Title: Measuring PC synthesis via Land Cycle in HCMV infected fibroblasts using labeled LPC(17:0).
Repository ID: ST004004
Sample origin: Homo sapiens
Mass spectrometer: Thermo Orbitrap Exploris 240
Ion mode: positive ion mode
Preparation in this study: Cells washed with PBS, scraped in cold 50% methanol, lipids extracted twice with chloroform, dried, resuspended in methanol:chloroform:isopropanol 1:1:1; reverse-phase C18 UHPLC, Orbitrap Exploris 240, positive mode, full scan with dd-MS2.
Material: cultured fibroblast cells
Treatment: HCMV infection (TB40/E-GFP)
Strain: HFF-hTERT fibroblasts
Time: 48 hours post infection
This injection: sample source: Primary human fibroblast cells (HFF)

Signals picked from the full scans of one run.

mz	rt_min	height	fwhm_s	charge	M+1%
762.7124	12.65	7.2e4	6	2	46
725.6207	12.66	5.3e5	5	1	62
701.2534	12.66	5.5e4	85	-	-
916.8324	12.67	2.2e5	9	1	58
741.5950	12.67	8.3e4	5	-	-
675.5534	12.67	7.7e4	14	-	-
979.8513	12.67	6.7e4	25	-	-
763.7172	12.67	5.5e4	5	-	-
532.3630	12.67	5.2e4	18	-	-
920.8639	12.69	6.6e5	6	1	72
899.7465	12.69	2.5e5	5	1	58
951.7602	12.69	1.0e5	4	1	58
921.7879	12.69	5.3e4	11	-	-
935.8831	12.70	2.7e5	6	-	-
1317.1148	12.70	8.0e4	18	-	-
966.8481	12.70	6.9e4	5	-	-
225.0429	12.70	5.6e4	20	-	-
950.9037	12.73	3.9e5	6	1	54
954.8481	12.73	2.6e5	12	1	71
980.8631	12.73	2.2e5	22	-	-
1038.9420	12.73	2.2e5	3	1	88
792.7578	12.73	1.2e5	5	1	44
713.6204	12.73	1.0e5	3	1	57
1319.1277	12.73	8.6e4	6	-	-
708.6655	12.73	8.5e4	4	1	45
968.8633	12.73	7.3e4	5	1	70
504.3127	12.73	5.3e4	18	-	-
1036.9264	12.73	5.2e4	5	-	-
751.6363	12.75	9.4e4	8	-	-
752.6396	12.77	8.9e4	5	-	-
743.5918	12.77	5.4e4	3	-	-
1323.2657	12.78	5.1e5	3	1	98
946.8793	12.78	4.0e5	8	1	84
740.7279	12.78	4.0e5	4	1	59
746.6811	12.78	3.4e5	6	1	42
1407.3590	12.78	2.8e5	3	1	126
712.6966	12.78	2.7e5	4	1	51
830.7749	12.78	1.9e5	7	1	52
691.5789	12.78	1.9e5	4	1	48
925.7618	12.78	1.3e5	6	1	77
894.8849	12.78	1.1e5	4	1	76
810.7910	12.78	1.0e5	4	1	55
1306.2413	12.78	1.0e5	3	-	-
1562.4036	12.78	9.4e4	4	1	125
1980.8333	12.78	9.2e4	3	1	194
1065.8822	12.78	8.2e4	4	1	53
726.7125	12.78	8.0e4	4	-	-
727.7158	12.78	6.6e4	4	-	-
959.8031	12.78	6.5e4	12	-	-
1320.1328	12.78	5.1e4	13	-	-
866.8171	12.81	3.0e5	9	1	59
1354.2357	12.82	2.4e5	4	1	118
1349.2811	12.82	1.3e5	4	1	104
871.7713	12.82	7.3e4	9	-	-
769.6079	12.83	6.1e4	4	-	-
766.7437	12.85	4.4e5	5	1	49
738.7124	12.85	3.0e5	4	1	58
717.5946	12.85	1.9e5	4	1	51
1380.2518	12.85	1.6e5	4	1	137
1376.2983	12.85	8.8e4	3	-	-
942.8483	12.86	1.3e5	8	1	79
752.7278	12.86	1.2e5	6	1	62
1014.9419	12.87	5.6e5	9	1	68
920.9003	12.87	1.6e5	4	1	71
1000.9266	12.87	1.5e5	9	1	76
841.7618	12.87	6.4e4	6	-	-
818.7748	12.87	5.3e4	6	-	-
892.8329	12.88	3.6e5	7	1	62
976.9237	12.88	2.6e5	12	1	70
935.8034	12.88	2.1e5	9	1	71
836.8063	12.88	1.4e5	6	1	68
734.6811	12.88	6.0e4	4	1	69
842.7700	12.89	5.8e4	7	1	57
772.6968	12.90	2.4e5	6	1	62
856.7906	12.90	2.0e5	6	1	70
777.6521	12.90	1.2e5	6	1	76
689.6212	12.93	7.7e4	7	-	-
690.6242	12.93	5.6e4	6	-	-
1002.9417	12.94	1.4e5	8	-	-
862.8218	12.94	8.4e4	6	1	60
946.9168	12.94	7.3e4	6	1	75
981.2781	12.95	6.0e4	6	2	89
918.8485	12.96	2.1e5	8	1	58
1345.1454	12.96	1.1e5	19	-	-
764.7290	12.96	7.6e4	6	1	46
923.8049	12.96	5.6e4	5	1	67
722.6813	12.97	5.0e5	5	1	62
806.7750	12.97	4.7e5	5	1	65
727.6364	12.97	3.8e5	6	1	57
1003.9458	12.97	1.0e5	7	1	37
792.7591	12.97	9.1e4	4	1	64
425.1740	12.97	7.5e4	160	-	-
258.2701	12.98	5.1e4	40	-	-
677.6206	12.99	5.5e4	3	-	-
961.8191	13.01	7.1e4	9	-	-
950.9107	13.02	5.5e5	3	1	66
885.7882	13.02	5.2e5	5	1	73
956.8638	13.02	4.5e5	12	1	65
1040.9579	13.02	3.1e5	7	1	77
922.8798	13.02	2.8e5	4	1	63
